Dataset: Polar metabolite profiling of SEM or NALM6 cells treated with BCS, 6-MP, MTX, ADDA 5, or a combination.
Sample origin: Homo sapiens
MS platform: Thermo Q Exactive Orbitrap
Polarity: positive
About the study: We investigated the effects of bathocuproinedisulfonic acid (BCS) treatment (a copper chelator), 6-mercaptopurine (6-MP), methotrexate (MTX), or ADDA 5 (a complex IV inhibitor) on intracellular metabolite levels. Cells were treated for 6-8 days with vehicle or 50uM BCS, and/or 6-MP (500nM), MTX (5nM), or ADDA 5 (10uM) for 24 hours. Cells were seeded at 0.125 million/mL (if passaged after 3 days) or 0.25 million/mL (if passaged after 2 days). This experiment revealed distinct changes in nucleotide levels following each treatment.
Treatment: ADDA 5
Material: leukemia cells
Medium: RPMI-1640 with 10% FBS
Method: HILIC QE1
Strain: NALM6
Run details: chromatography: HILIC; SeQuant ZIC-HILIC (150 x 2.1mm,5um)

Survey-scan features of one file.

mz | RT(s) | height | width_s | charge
226.159 | 703 | 3.3e4 | 33 | -
82.014 | 703 | 3.2e4 | 23 | -
168.029 | 703 | 3.1e4 | 44 | -
191.164 | 703 | 3.0e4 | 16 | -
428.021 | 703 | 2.9e4 | 18 | -
91.724 | 703 | 2.6e4 | 49 | -
156.076 | 704 | 3.7e5 | 121 | -
361.039 | 704 | 1.1e5 | 15 | -
709.789 | 704 | 1.0e5 | 11 | -
383.021 | 704 | 7.4e4 | 11 | -
828.590 | 704 | 6.3e4 | 13 | -
485.219 | 704 | 4.5e4 | 11 | -
712.361 | 704 | 4.2e4 | 16 | -
298.127 | 704 | 3.9e4 | 25 | -
398.092 | 704 | 3.3e4 | 16 | -
471.269 | 704 | 3.1e4 | 69 | -
154.097 | 704 | 3.1e4 | 54 | -
200.128 | 704 | 2.8e4 | 54 | -
154.044 | 704 | 2.7e4 | 13 | -
378.066 | 706 | 5.0e4 | 23 | -
255.043 | 706 | 4.4e4 | 23 | -
505.974 | 706 | 4.3e4 | 16 | -
242.065 | 706 | 3.2e4 | 44 | -
461.102 | 706 | 2.9e4 | 10 | -
283.063 | 706 | 2.9e4 | 18 | -
483.991 | 708 | 3.4e5 | 23 | -
828.422 | 708 | 9.8e4 | 20 | -
505.958 | 708 | 7.1e4 | 11 | -
709.646 | 708 | 5.4e4 | 20 | -
124.071 | 708 | 5.4e4 | 18 | -
406.058 | 708 | 4.7e4 | 10 | -
242.174 | 708 | 3.3e4 | 33 | -
97.039 | 708 | 2.8e4 | 31 | -
369.038 | 709 | 3.8e4 | 8 | -
241.027 | 709 | 3.7e4 | 11 | -
322.033 | 709 | 3.5e4 | 11 | -
301.089 | 709 | 3.4e4 | 29 | -
546.986 | 709 | 2.9e4 | 10 | -
243.964 | 711 | 1.1e5 | 18 | -
284.069 | 711 | 8.2e4 | 13 | -
209.055 | 711 | 4.2e4 | 21 | -
124.111 | 711 | 3.9e4 | 46 | -
186.039 | 711 | 2.6e4 | 23 | -
230.027 | 712 | 5.0e4 | 39 | -
179.081 | 712 | 4.9e4 | 38 | -
484.993 | 712 | 3.9e4 | 23 | -
320.001 | 712 | 3.9e4 | 15 | -
227.048 | 712 | 3.0e4 | 10 | -
184.006 | 716 | 7.0e4 | 21 | -
168.011 | 716 | 6.0e4 | 21 | -
345.049 | 716 | 5.5e4 | 15 | -
118.065 | 716 | 5.2e4 | 46 | -
507.108 | 716 | 4.1e4 | 28 | -
118.079 | 717 | 1.2e5 | 39 | -
175.180 | 717 | 3.1e4 | 39 | -
364.086 | 717 | 2.8e4 | 10 | -
124.124 | 719 | 1.2e5 | 36 | -
407.042 | 719 | 1.2e5 | 15 | -
263.087 | 719 | 8.0e4 | 16 | -
640.044 | 719 | 7.1e4 | 13 | -
403.061 | 719 | 4.0e4 | 12 | -
463.070 | 719 | 3.9e4 | 16 | -
440.942 | 719 | 3.8e4 | 36 | -
360.055 | 719 | 3.7e4 | 18 | -
573.046 | 719 | 3.4e4 | 18 | -
211.071 | 719 | 3.2e4 | 41 | -
169.060 | 719 | 3.1e4 | 31 | -
371.170 | 719 | 2.9e4 | 28 | -
157.080 | 719 | 2.7e4 | 51 | -
125.037 | 719 | 2.6e4 | 15 | -
306.092 | 721 | 2.1e5 | 11 | -
328.074 | 721 | 1.4e5 | 11 | -
402.087 | 721 | 1.1e5 | 18 | -
480.098 | 721 | 1.1e5 | 13 | -
621.317 | 721 | 3.2e4 | 7 | -
407.985 | 722 | 4.7e4 | 23 | -
189.159 | 724 | 4.3e4 | 18 | -
259.088 | 724 | 3.4e4 | 33 | -
456.231 | 724 | 3.1e4 | 11 | -
125.107 | 724 | 3.0e4 | 38 | -
158.165 | 726 | 3.6e4 | 31 | -
196.133 | 726 | 2.7e4 | 15 | -
125.084 | 727 | 6.4e5 | 13 | -
119.085 | 727 | 1.3e5 | 21 | -
123.079 | 727 | 6.6e4 | 11 | -
153.993 | 727 | 3.2e4 | 67 | -
307.266 | 727 | 2.8e4 | 15 | -
226.158 | 727 | 2.7e4 | 43 | -
124.106 | 729 | 3.2e4 | 15 | -
424.101 | 730 | 6.4e4 | 15 | -
165.982 | 730 | 4.1e4 | 76 | -
122.071 | 730 | 3.4e4 | 41 | -
118.088 | 730 | 3.4e4 | 18 | -
369.249 | 732 | 7.9e4 | 23 | -
333.092 | 732 | 5.6e4 | 16 | -
133.097 | 732 | 5.3e4 | 11 | -
163.097 | 732 | 4.7e4 | 13 | -
124.065 | 732 | 2.8e4 | 11 | -
828.086 | 734 | 1.1e5 | 7 | -
710.219 | 734 | 9.2e4 | 8 | -
